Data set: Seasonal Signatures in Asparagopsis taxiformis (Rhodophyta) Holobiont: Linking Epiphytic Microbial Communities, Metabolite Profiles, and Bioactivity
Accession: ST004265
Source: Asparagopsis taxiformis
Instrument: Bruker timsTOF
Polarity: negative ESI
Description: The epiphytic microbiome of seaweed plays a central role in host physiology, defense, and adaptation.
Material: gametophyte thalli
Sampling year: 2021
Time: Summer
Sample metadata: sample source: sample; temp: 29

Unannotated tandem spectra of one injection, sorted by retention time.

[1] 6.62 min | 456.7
[126.9,860]; [160.8,999].

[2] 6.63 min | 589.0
[126.9,999].

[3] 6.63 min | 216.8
[172.8,999].

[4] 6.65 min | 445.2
[126.9,999].

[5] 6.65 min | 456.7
[126.9,814]; [214.9,999]; [396.8,888].

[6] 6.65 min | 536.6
[126.9,999]; [294.9,573].

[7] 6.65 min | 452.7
[175.1,999].

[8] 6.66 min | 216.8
[172.8,999].

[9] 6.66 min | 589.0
[126.9,999].

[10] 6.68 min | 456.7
[126.9,999]; [172.8,698].

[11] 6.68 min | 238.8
[149.1,999]; [238.8,786].

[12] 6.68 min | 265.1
[265.1,999].

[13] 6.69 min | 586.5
[126.9,999]; [364.9,82].

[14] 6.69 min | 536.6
[116.9,746]; [126.9,999]; [261.0,470].

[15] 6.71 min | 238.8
[238.7,999].

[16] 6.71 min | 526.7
[126.9,999]; [284.9,96].

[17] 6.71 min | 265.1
[171.0,999].

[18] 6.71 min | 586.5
[126.9,999].

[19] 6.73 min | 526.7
[126.9,999].

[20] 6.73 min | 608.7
[126.9,999]; [228.8,109]; [276.8,288]; [319.1,112].

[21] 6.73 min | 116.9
[116.9,999].

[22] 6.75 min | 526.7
[126.9,999]; [233.1,110]; [364.9,118].

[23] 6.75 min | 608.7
[126.9,999]; [221.0,127]; [276.8,244]; [325.8,137].

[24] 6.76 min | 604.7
[126.9,999]; [396.9,415].

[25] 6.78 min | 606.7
[126.9,999].

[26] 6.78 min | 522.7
[126.9,999].

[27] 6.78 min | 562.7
[126.9,999].

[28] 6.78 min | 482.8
[126.9,999].

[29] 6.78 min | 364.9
[126.9,999]; [224.0,732].

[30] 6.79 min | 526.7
[126.9,999]; [160.8,161]; [172.8,153]; [364.9,207].

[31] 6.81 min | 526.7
[126.9,999]; [160.8,287]; [203.0,501]; [252.7,181]; [283.0,219]; [285.0,261]; [293.8,207]; [362.9,207]; [364.9,249]; [366.9,198].

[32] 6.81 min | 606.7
[126.9,999]; [386.9,303].

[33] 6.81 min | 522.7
[161.0,840]; [344.9,999].

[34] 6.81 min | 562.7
[126.9,999].

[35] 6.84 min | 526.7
[126.9,999]; [158.8,172]; [160.8,416]; [203.0,196]; [283.0,156]; [285.0,312]; [364.9,248]; [365.9,192]; [453.7,156].

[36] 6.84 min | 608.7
[126.9,999]; [180.8,395].

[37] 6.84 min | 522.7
[280.8,416]; [283.0,999]; [362.9,468]; [476.8,458].

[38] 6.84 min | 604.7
[113.0,245]; [126.9,999].

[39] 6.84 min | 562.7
[126.9,999]; [127.0,365]; [190.9,355]; [228.8,394].

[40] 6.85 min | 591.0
[126.9,999]; [366.9,45].

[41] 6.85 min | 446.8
[126.9,662]; [179.0,999]; [269.1,457].

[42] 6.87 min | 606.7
[116.9,581]; [126.9,999]; [182.8,731].

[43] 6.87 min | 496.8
[126.9,615]; [183.0,529]; [277.9,658]; [278.9,478]; [291.0,495]; [335.0,768]; [337.0,828]; [358.9,990]; [360.9,751]; [376.9,999].

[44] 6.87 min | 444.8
[116.9,903]; [365.2,999].

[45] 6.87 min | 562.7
[126.9,999]; [239.9,680]; [310.8,370]; [318.8,362].

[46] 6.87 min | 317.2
[172.1,327]; [172.8,344]; [203.1,823]; [237.1,999]; [317.2,613].

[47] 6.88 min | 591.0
[126.9,999].

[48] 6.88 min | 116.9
[116.9,999].

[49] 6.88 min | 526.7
[126.9,775]; [160.8,999]; [254.8,387]; [256.8,398]; [283.0,479]; [364.9,418].

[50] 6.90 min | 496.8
[278.9,999]; [280.9,568]; [291.0,588]; [335.0,780]; [360.9,554]; [374.9,561]; [374.9,527]; [376.9,581]; [414.9,910]; [416.9,787].

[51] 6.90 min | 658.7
[116.9,90]; [126.9,999]; [218.1,90]; [376.9,95]; [494.8,85]; [496.8,209]; [498.8,158].

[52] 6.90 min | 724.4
[126.9,999]; [138.5,390]; [319.8,352]; [320.8,533]; [372.8,438]; [442.7,361]; [511.6,409]; [562.6,447]; [564.6,409].

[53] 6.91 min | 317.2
[110.3,610]; [171.1,999]; [269.2,688]; [317.2,675].

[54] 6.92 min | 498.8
[126.9,520]; [278.9,763]; [280.9,552]; [293.0,495]; [337.0,950]; [338.0,512]; [360.9,544]; [376.9,690]; [416.9,999]; [498.8,658].

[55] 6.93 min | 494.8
[126.9,965]; [187.0,477]; [199.0,693]; [277.9,704]; [278.9,511]; [278.9,601]; [307.0,534]; [358.9,715]; [374.9,999]; [414.9,919].

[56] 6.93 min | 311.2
[254.1,124]; [311.2,175]; [311.2,999].

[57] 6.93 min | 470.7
[126.9,999].

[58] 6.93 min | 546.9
[126.9,999]; [280.9,274]; [419.7,256]; [421.7,317].

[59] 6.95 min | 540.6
[126.9,999]; [203.0,666].

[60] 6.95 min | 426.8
[126.9,610]; [238.9,545]; [264.9,636]; [304.8,519]; [306.8,999]; [354.2,480].
